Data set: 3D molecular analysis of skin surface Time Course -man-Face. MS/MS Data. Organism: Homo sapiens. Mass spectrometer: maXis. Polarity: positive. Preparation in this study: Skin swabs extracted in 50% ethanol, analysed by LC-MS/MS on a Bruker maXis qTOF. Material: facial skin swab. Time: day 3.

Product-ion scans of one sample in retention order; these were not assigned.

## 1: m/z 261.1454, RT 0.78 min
- 245.0772: 32
- 245.0243: 19
- 244.1154: 100
- 243.1648: 50
- 242.2717: 44
- 222.9190: 46
- 219.9366: 15
- 198.1124: 24
- 197.1191: 27
- 186.0377: 33
- 152.9270: 32
- 137.0882: 38
- 132.1080: 46
- 132.0990: 40
- 130.0501: 15

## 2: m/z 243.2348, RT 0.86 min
- 223.1238: 79
- 199.0629: 100
- 182.1166: 77
- 157.1221: 74
- 117.0850: 81
- 97.8636: 84

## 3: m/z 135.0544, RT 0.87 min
- 133.1070: 92
- 125.0422: 100
- 116.9581: 83
- 115.0334: 75
- 104.9089: 10
- 97.9897: 61

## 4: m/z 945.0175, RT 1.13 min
- 945.0195: 36
- 909.3008: 9
- 908.3618: 70
- 899.2668: 57
- 851.4500: 94
- 813.8577: 58
- 796.4073: 85
- 794.7793: 36
- 752.5328: 74
- 725.4919: 58
- 714.7140: 34
- 708.4915: 41
- 701.6898: 53
- 684.7170: 38
- 666.0092: 51
- 653.2402: 17
- 612.9323: 47
- 606.4404: 100
- 368.9480: 53

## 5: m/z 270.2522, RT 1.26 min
- 268.1482: 40
- 243.2330: 26
- 229.2112: 100
- 164.9105: 44
- 152.9392: 22
- 115.9829: 48
- 95.0858: 62

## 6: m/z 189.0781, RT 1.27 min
- 189.0771: 39
- 171.0968: 45
- 170.0622: 36
- 167.9766: 36
- 147.0627: 46
- 146.1469: 7
- 146.0576: 100
- 144.0778: 52
- 143.0738: 54
- 140.0498: 53
- 115.0505: 39
- 87.0758: 65

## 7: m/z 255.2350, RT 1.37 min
- 219.2067: 39
- 215.2012: 100
- 195.9638: 27
- 181.1590: 30
- 149.1332: 29
- 132.9003: 35
- 123.1156: 23
- 109.1004: 27
- 103.0760: 36
- 91.0537: 21

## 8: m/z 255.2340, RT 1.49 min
- 239.1440: 34
- 237.2166: 100
- 229.2124: 44
- 221.2790: 34
- 219.2110: 76
- 219.0317: 53
- 215.1991: 62
- 205.1752: 35
- 204.0307: 31
- 200.9380: 44
- 193.1935: 26
- 182.7999: 52
- 174.9083: 38
- 163.1468: 42
- 109.9317: 45
- 97.0660: 47
- 93.9038: 38

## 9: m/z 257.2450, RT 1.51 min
- 257.2454: 100
- 255.1204: 50
- 220.2145: 18
- 216.9805: 38
- 196.9993: 35
- 195.2043: 39
- 191.1848: 27
- 181.1568: 51
- 169.0566: 26
- 159.1373: 46
- 154.1109: 6
- 139.1145: 53
- 135.1078: 9
- 115.0718: 41
- 97.0680: 52

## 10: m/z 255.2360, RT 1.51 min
- 253.1506: 67
- 245.0713: 58
- 239.0948: 51
- 237.2180: 57
- 237.1353: 60
- 235.2084: 62
- 229.2185: 38
- 219.2087: 88
- 217.1946: 74
- 215.2279: 100
- 213.9160: 39
- 212.1729: 61
- 203.9796: 51
- 200.0588: 47
- 196.1008: 72
- 195.9196: 18
- 195.0709: 54
- 182.1600: 67
- 167.1408: 60
- 157.1200: 44
- 149.1323: 60
- 141.0668: 43
- 125.0870: 35
- 121.0991: 56
- 114.9331: 50
- 111.0803: 60

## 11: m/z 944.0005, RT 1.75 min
- 943.9921: 100
- 941.0012: 19
- 852.8628: 19
- 844.8952: 40
- 823.5626: 31
- 805.4035: 24
- 792.8456: 41
- 764.9896: 33
- 726.3721: 33
- 714.3264: 21
- 700.9369: 37
- 695.9609: 25
- 521.0262: 31
- 478.2515: 29
- 432.4443: 36
- 419.7660: 32
- 370.8164: 29
- 292.1924: 33

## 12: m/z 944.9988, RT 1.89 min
- 945.0007: 59
- 943.4623: 20
- 929.4600: 43
- 890.2059: 20
- 874.2505: 61
- 808.6255: 59
- 770.4097: 70
- 750.0344: 57
- 734.9794: 71
- 712.3589: 91
- 711.7747: 64
- 691.6457: 55
- 691.0701: 36
- 680.9414: 52
- 641.7592: 86
- 619.6620: 45
- 619.3054: 55
- 582.7579: 68
- 567.0531: 96
- 509.0112: 21
- 507.3691: 55
- 310.8524: 100

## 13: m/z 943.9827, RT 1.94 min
- 943.9866: 100
- 940.5992: 21
- 940.4894: 15
- 903.5294: 23
- 903.0508: 20
- 836.5802: 6
- 827.9388: 25
- 819.8038: 14
- 819.1201: 16
- 757.8180: 5
- 452.9207: 12

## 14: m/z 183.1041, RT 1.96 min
- 181.0788: 18
- 165.0945: 19
- 165.0587: 20
- 164.9488: 22
- 160.9701: 18
- 159.9629: 12
- 155.0683: 27
- 151.0670: 28
- 143.9916: 21
- 143.9557: 20
- 142.9549: 15
- 141.9541: 100
- 136.9554: 19
- 131.0074: 18
- 130.9641: 13
- 129.9752: 21
- 126.0860: 12
- 123.0428: 19
- 119.0466: 23
- 116.9710: 15
- 113.9598: 16
- 112.9549: 16
- 110.0985: 20
- 107.0809: 25
- 100.9313: 5
- 98.9674: 17
- 97.9673: 19
- 92.0345: 19
- 85.9040: 20

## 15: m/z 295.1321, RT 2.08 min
- 293.1727: 28
- 285.2122: 39
- 278.0941: 24
- 276.1230: 21
- 276.0271: 24
- 275.2143: 14
- 275.1086: 27
- 264.9312: 24
- 262.1493: 29
- 257.2520: 100
- 255.2349: 21
- 255.1459: 41
- 251.9703: 28
- 251.9166: 27
- 249.0344: 24
- 239.2298: 26
- 236.9602: 26
- 235.0431: 24
- 220.8732: 25
- 207.0149: 30
- 183.1152: 29
- 182.0764: 29
- 161.0963: 25
- 145.0155: 18
- 143.1044: 14
- 139.0127: 27
- 136.0578: 23
- 123.1183: 18
- 121.0813: 29
- 120.0811: 44
- 113.0988: 21
- 104.9639: 43

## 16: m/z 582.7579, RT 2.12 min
- 582.7598: 100
- 577.7475: 47
- 576.0552: 53
- 574.2557: 38
- 574.1317: 22
- 567.2613: 46
- 564.4584: 35
- 553.4149: 37
- 539.4993: 15
- 535.8534: 23
- 533.4584: 19
- 515.6964: 25
- 504.0880: 34
- 494.0572: 8
- 420.2181: 44
- 408.8759: 27
- 368.1302: 25
- 358.2383: 29
- 356.1807: 35
- 343.9077: 36
- 325.0435: 36
- 323.1588: 37
- 312.1942: 29
- 297.0223: 53
- 285.1818: 35
- 93.0569: 5

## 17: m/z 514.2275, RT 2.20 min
- 514.2252: 58
- 512.2728: 31
- 505.2114: 100
- 504.0534: 59
- 498.7677: 32
- 498.2034: 35
- 496.6808: 41
- 496.2350: 40
- 495.2845: 27
- 445.8325: 56
- 444.4174: 24
- 437.1758: 34
- 428.0685: 45
- 413.1095: 47
- 410.7907: 42
- 409.6902: 58
- 397.1620: 41
- 392.6610: 29
- 385.0706: 36
- 371.2269: 31
- 366.1937: 39
- 356.1252: 48
- 347.1271: 36
- 338.7386: 34
- 297.1671: 26
- 290.0294: 46
- 266.1154: 63
- 244.0970: 52
- 235.0924: 62
- 217.0802: 49
- 211.1103: 43
- 148.0587: 40
- 120.0021: 53
- 115.0782: 53
- 102.0523: 47
- 77.8702: 52

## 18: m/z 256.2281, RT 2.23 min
- 246.0630: 75
- 239.2270: 81
- 239.1439: 100
- 237.2057: 70
- 223.0975: 60
- 221.1483: 72
- 216.9188: 28
- 215.1227: 79
- 208.1019: 96
- 204.1301: 53
- 195.1653: 58
- 183.0798: 38
- 138.9824: 60
- 127.8331: 30
- 126.8673: 87
- 99.0427: 81
- 95.0820: 100

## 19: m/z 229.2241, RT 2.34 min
- 214.1048: 55
- 209.0789: 68
- 191.1789: 40
- 186.9552: 100
- 149.1259: 16
- 144.9556: 77
- 139.0714: 60

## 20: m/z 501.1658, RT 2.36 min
- 499.1749: 47
- 499.1002: 47
- 498.8823: 56
- 483.2826: 71
- 469.2145: 96
- 467.4529: 53
- 455.2821: 37
- 443.1126: 47
- 431.1658: 40
- 429.2132: 100
- 383.0104: 57
- 371.3642: 57
- 356.1508: 44
- 354.1328: 59
- 339.2216: 44
- 339.1923: 51
- 313.7259: 81
- 301.0700: 66
- 281.1295: 53
- 259.1064: 79
- 258.1718: 65
- 257.0441: 16
- 239.1281: 57
- 196.0307: 47
- 180.0571: 13

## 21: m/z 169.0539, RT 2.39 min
- 149.9341: 75
- 125.0890: 57
- 103.0539: 100

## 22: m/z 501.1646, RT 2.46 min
- 501.1587: 100
- 498.7543: 8
- 498.7051: 10
- 498.2256: 7
- 496.9735: 9
- 494.1910: 8
- 492.0740: 9
- 469.7329: 6
- 469.1378: 6
- 463.2376: 6
- 415.4469: 7
- 386.0593: 7
- 378.1112: 7
- 377.6895: 8
- 371.2154: 6
- 355.9712: 7
- 355.3931: 8
- 329.1333: 7
- 305.0899: 7
- 305.0204: 7
- 293.1698: 7
- 291.0743: 8
- 288.1479: 7
- 285.1623: 7
- 281.1738: 7
- 268.0540: 7
- 264.0901: 6
- 245.0401: 6
- 243.1185: 7
- 200.1010: 6
- 199.1449: 7
- 173.0522: 8
- 152.0865: 7
- 137.0604: 7
- 124.0407: 8
- 110.0699: 8

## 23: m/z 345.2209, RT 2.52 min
- 343.2334: 22
- 343.1744: 25
- 335.1837: 41
- 328.2096: 28
- 327.4024: 47
- 313.0747: 41
- 310.1165: 29
- 285.0917: 46
- 282.1823: 24
- 268.8791: 23
- 256.0914: 27
- 249.1605: 29
- 248.0841: 22
- 240.0282: 21
- 237.0495: 36
- 233.1555: 24
- 233.1069: 33
- 233.0700: 30
- 229.0527: 40
- 225.0819: 33
- 224.0410: 35
- 214.1075: 30
- 207.0754: 33
- 197.0886: 16
- 185.2379: 23
- 185.0802: 100
- 180.9880: 23
- 177.0601: 40
- 161.1118: 38
- 150.1902: 29
- 143.1071: 35
- 137.0558: 36
- 125.0602: 29
- 124.0340: 35
- 123.0474: 27
- 105.0334: 24

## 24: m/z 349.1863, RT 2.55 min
- 349.1851: 100
- 347.1902: 15
- 347.0715: 14
- 343.7572: 23
- 337.0264: 18
- 330.0620: 15
- 326.7545: 15
- 316.1035: 15
- 312.1281: 15
- 311.1312: 17
- 310.0920: 16
- 309.1499: 18
- 307.0433: 14
- 305.3577: 18
- 301.1190: 16
- 293.1187: 17
- 286.0436: 16
- 275.0695: 14
- 273.2537: 16
- 269.1631: 15
- 267.0481: 16
- 253.0777: 15
- 245.0713: 16
- 243.1371: 16
- 234.0681: 13
- 231.0572: 16
- 216.1019: 22
- 211.0751: 19
- 209.0995: 19
- 204.0876: 16
- 196.1147: 16
- 190.0910: 16
- 185.0821: 36
- 175.0978: 15
- 155.1082: 17
- 139.0482: 18

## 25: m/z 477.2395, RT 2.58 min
- 475.1095: 34
- 474.3333: 81
- 471.7360: 77
- 444.2364: 69
- 439.0750: 40
- 430.0881: 100
- 416.9040: 56
- 386.2270: 53
- 359.7320: 61
- 346.1447: 31
- 312.0925: 50
- 311.1299: 64
- 308.1285: 53
- 301.0909: 68
- 291.0740: 74
- 290.0969: 24
- 273.0724: 44
- 251.1213: 61
- 235.0829: 53
- 204.9982: 55
- 195.0317: 87
- 112.0809: 63

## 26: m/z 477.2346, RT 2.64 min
- 477.2280: 100
- 449.7403: 22
- 442.6898: 21
- 438.9414: 21
- 432.1916: 19
- 427.8332: 21
- 422.4204: 27
- 407.0913: 16
- 403.4092: 31
- 374.1696: 20
- 373.9156: 23
- 368.9253: 20
- 359.1546: 26
- 305.1382: 16
- 293.1047: 17
- 287.1821: 18
- 281.1096: 16
- 279.1376: 31
- 275.0955: 18
- 269.1183: 20
- 263.0848: 17
- 253.1375: 17
- 250.1036: 22
- 243.1503: 18
- 243.1316: 36
- 207.0465: 16
- 204.1157: 18
- 199.1783: 17
- 195.0956: 16
- 181.9879: 18
- 174.0063: 16
- 171.1121: 16
- 161.0939: 21
- 141.0500: 17
- 139.0409: 20
- 133.0588: 17

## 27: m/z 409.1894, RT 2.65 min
- 409.1862: 100
- 407.2359: 28
- 407.1870: 29
- 389.2211: 23
- 369.1891: 25
- 369.0897: 35
- 369.0261: 34
- 368.2795: 16
- 367.1765: 20
- 365.1656: 30
- 364.0862: 20
- 364.0331: 33
- 363.9419: 9
- 363.6838: 7
- 362.1141: 36
- 340.1719: 27
- 329.1894: 11
- 326.1212: 20
- 298.3138: 23
- 290.1884: 41
- 269.7737: 21
- 268.0667: 10
- 265.1517: 31
- 262.1591: 39
- 249.1162: 31
- 247.1348: 18
- 219.0962: 41
- 196.0280: 37
- 188.0683: 35
- 176.0945: 31
- 163.0728: 24
- 163.0220: 32
- 150.8787: 16
- 133.0817: 9
- 102.0723: 49

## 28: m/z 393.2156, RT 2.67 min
- 391.1947: 64
- 391.1428: 61
- 387.1466: 68
- 384.7732: 100
- 383.1820: 64
- 378.1748: 54
- 376.1935: 65
- 374.0618: 71
- 357.2147: 54
- 356.1810: 51
- 347.1813: 52
- 345.1160: 72
- 328.2308: 59
- 327.0527: 71
- 316.1950: 88
- 314.1810: 78
- 306.1298: 70
- 278.1475: 49
- 274.0896: 55
- 273.9479: 61
- 267.0152: 70
- 259.1418: 51
- 256.1707: 49
- 233.1460: 49
- 230.1230: 67
- 229.1212: 52
- 225.1025: 59
- 213.1740: 65
- 210.1134: 55
- 207.1037: 72
- 184.1071: 55
- 150.0144: 59
- 130.0455: 68
- 121.9897: 51
- 121.0814: 55
- 120.0847: 62

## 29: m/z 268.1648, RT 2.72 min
- 266.1445: 64
- 251.1275: 60
- 249.1130: 62
- 245.0678: 34
- 231.1446: 69
- 229.2271: 84
- 226.0261: 67
- 225.1741: 78
- 225.1413: 97
- 213.1275: 60
- 211.2054: 100
- 211.1071: 72
- 204.1242: 60
- 193.0880: 66
- 192.1792: 90
- 191.0634: 69
- 185.0535: 78
- 180.9476: 72
- 165.1201: 17
- 154.1279: 31
- 129.0668: 59
- 128.0581: 67
- 113.0904: 69
- 95.0470: 90

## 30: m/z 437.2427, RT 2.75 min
- 435.2843: 100
- 435.2511: 76
- 435.1556: 67
- 416.7175: 64
- 406.7545: 76
- 366.1670: 57
- 355.2017: 71
- 325.1339: 38
- 321.1233: 74
- 305.0794: 55
- 298.1251: 47
- 297.1087: 62
- 295.0197: 60
- 293.1357: 69
- 288.9288: 85
- 258.1051: 41
- 255.1145: 60
- 241.0035: 55
- 154.1429: 36
- 151.0378: 50
- 148.0514: 83
- 132.1079: 53
- 93.0667: 34

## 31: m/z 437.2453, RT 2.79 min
- 435.2214: 65
- 419.2113: 53
- 409.9635: 32
- 405.1580: 55
- 395.2005: 58
- 381.1121: 75
- 378.0410: 55
- 369.2120: 58
- 365.1046: 98
- 364.9259: 35
- 364.6560: 23
- 363.0919: 72
- 362.1027: 67
- 359.7772: 58
- 321.7116: 22
- 311.0947: 92
- 310.7542: 67
- 297.0706: 60
- 284.7453: 82
- 281.1764: 75
- 280.8027: 23
- 277.1493: 30
- 276.0040: 48
- 266.2417: 37
- 266.2189: 100
- 251.1402: 55
- 241.0650: 43
- 229.1066: 25
- 228.2398: 82
- 215.1341: 55
- 199.8586: 63
- 199.0772: 67
- 167.1056: 63

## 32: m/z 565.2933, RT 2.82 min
- 563.1839: 80
- 563.1216: 49
- 557.6656: 49
- 553.3031: 69
- 539.5507: 71
- 509.2270: 59
- 493.2396: 59
- 492.1131: 53
- 459.9018: 61
- 445.1052: 65
- 427.1830: 53
- 406.1001: 94
- 382.7614: 51
- 359.1509: 51
- 341.1895: 75
- 338.2108: 61
- 337.1027: 75
- 327.1608: 53
- 323.1519: 86
- 321.1729: 55
- 321.1229: 80
- 320.1500: 71
- 309.0760: 67
- 307.1475: 47
- 307.1057: 80
- 302.0725: 67
- 295.8130: 67
- 291.1147: 82
- 283.1556: 82
- 281.1263: 88
- 267.1486: 98
- 265.1419: 75
- 220.0990: 84
- 211.0898: 92
- 190.0441: 100
- 119.9321: 49

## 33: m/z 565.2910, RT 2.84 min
- 565.2867: 100
- 563.2166: 30
- 563.1791: 14
- 563.1033: 16
- 561.2204: 7
- 560.0800: 24
- 557.6098: 17
- 509.2589: 12
- 451.2700: 17
- 380.8717: 19
- 372.1746: 8
- 367.0396: 6
- 360.0911: 13
- 344.1003: 17
- 341.1898: 14
- 337.1907: 15
- 325.7191: 8
- 324.1334: 14
- 323.1451: 18
- 323.0915: 11
- 321.1268: 14
- 320.1681: 12
- 315.1134: 10
- 313.0887: 19
- 307.1443: 15
- 285.1689: 11
- 267.1488: 20
- 257.1339: 14
- 245.0806: 15
- 236.9943: 11
- 188.9812: 21
- 181.0549: 17

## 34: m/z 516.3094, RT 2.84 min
- 516.3037: 73
- 513.2506: 34
- 513.1875: 21
- 512.4799: 29
- 503.7360: 33
- 500.2800: 23
- 499.2739: 100
- 493.2401: 40
- 475.4093: 45
- 472.7009: 25
- 464.7595: 15
- 457.7280: 43
- 448.8717: 30
- 438.9461: 15
- 432.8419: 28
- 417.0507: 36
- 403.7135: 40
- 402.9461: 46
- 395.6996: 28
- 375.2141: 32
- 370.9814: 29
- 358.2805: 14
- 312.0823: 20
- 306.1545: 30
- 290.1247: 36
- 264.9770: 29
- 227.0929: 27
- 216.0052: 4
- 208.0560: 53
- 205.0981: 38
- 151.0280: 42
- 111.0446: 38

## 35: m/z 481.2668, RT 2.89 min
- 479.7321: 66
- 479.2397: 66
- 479.1874: 54
- 474.2508: 80
- 462.0811: 100
- 455.7325: 63
- 438.9998: 73
- 438.1786: 20
- 423.2881: 24
- 413.2383: 85
- 400.2056: 85
- 383.0690: 42
- 367.1307: 59
- 353.1823: 56
- 345.1973: 44
- 303.1146: 44
- 281.1497: 56
- 273.1381: 61
- 267.1485: 47
- 262.0108: 29
- 239.1221: 46
- 203.0649: 88
- 175.0396: 61
- 129.0985: 75

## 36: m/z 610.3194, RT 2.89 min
- 608.3733: 59
- 608.2554: 78
- 608.2149: 73
- 607.2545: 54
- 607.2216: 64
- 601.2759: 68
- 586.4346: 70
- 583.0031: 64
- 566.2951: 80
- 490.1149: 100
- 469.1544: 81
- 440.2099: 76
- 399.1352: 71
- 387.1036: 63
- 366.1589: 51
- 354.2304: 58
- 353.1636: 66
- 351.1505: 76
- 339.1375: 54
- 337.1574: 63
- 336.1787: 51
- 327.2075: 53
- 324.1581: 63
- 320.1143: 54
- 309.1494: 73
- 299.1531: 68
- 297.1324: 68
- 267.0886: 85
- 265.2456: 51
- 263.0686: 76
- 261.1256: 81
- 259.1065: 80
- 251.0865: 59
- 237.1074: 75
- 196.0503: 56
- 191.1074: 63

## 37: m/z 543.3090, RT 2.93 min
- 541.5589: 45
- 541.0495: 38
- 540.9755: 86
- 540.9060: 45
- 535.4853: 49
- 533.1942: 38
- 500.2349: 45
- 499.6563: 49
- 499.2720: 50
- 479.3181: 36
- 476.0730: 58
- 473.8391: 56
- 455.2440: 43
- 425.1410: 55
- 414.2180: 71
- 394.1487: 34
- 393.2167: 35
- 346.1224: 40
- 343.1002: 40
- 313.1296: 49
- 309.9619: 41
- 307.1475: 47
- 306.1681: 49
- 305.1590: 43
- 293.1115: 43
- 281.1263: 42
- 258.0952: 45
- 225.0845: 59
- 221.0389: 38
- 199.1530: 44
- 181.0557: 100
- 177.1097: 37
- 176.0998: 55
- 170.0671: 43
- 133.0817: 53

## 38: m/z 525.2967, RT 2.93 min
- 523.4546: 65
- 523.2997: 66
- 522.8947: 64
- 522.2470: 66
- 519.9995: 88
- 485.2494: 66
- 428.2161: 78
- 378.0836: 49
- 345.1751: 65
- 343.0891: 46
- 337.6839: 49
- 329.0643: 62
- 325.0904: 51
- 323.1591: 51
- 313.3912: 59
- 293.2035: 42
- 283.1556: 49
- 277.1559: 59
- 273.1085: 45
- 266.1410: 50
- 253.1027: 57
- 227.0656: 53
- 222.1292: 41
- 220.0724: 76
- 215.1108: 68
- 206.0939: 69
- 202.9799: 62
- 196.9291: 55
- 191.0992: 59
- 190.0578: 50
- 181.0521: 100
- 102.0220: 54

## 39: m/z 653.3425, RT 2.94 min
- 651.6645: 31
- 651.3343: 51
- 648.1229: 38
- 646.2900: 28
- 637.3451: 34
- 633.3367: 51
- 603.4594: 91
- 594.0406: 77
- 592.9351: 25
- 590.6450: 23
- 561.0170: 34
- 537.1769: 49
- 524.2153: 68
- 494.3540: 25
- 492.7667: 34
- 491.7069: 77
- 489.1328: 37
- 475.1311: 58
- 467.2509: 78
- 438.1495: 77
- 438.0870: 45
- 393.1891: 32
- 383.1976: 58
- 370.6628: 78
- 367.0963: 29
- 352.8532: 60
- 352.2068: 69
- 348.1583: 66
- 341.1527: 51
- 329.1329: 63
- 324.2011: 55
- 304.1030: 42
- 299.0808: 68
- 288.1509: 51
- 277.1559: 100
- 215.1371: 37

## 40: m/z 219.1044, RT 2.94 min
- 217.1064: 100
- 201.0873: 19
- 173.9407: 42
- 172.0793: 29
- 169.0563: 34
- 155.0782: 42
- 144.0584: 46
- 143.0521: 34
- 139.0034: 46
- 137.0649: 55
- 97.0953: 30
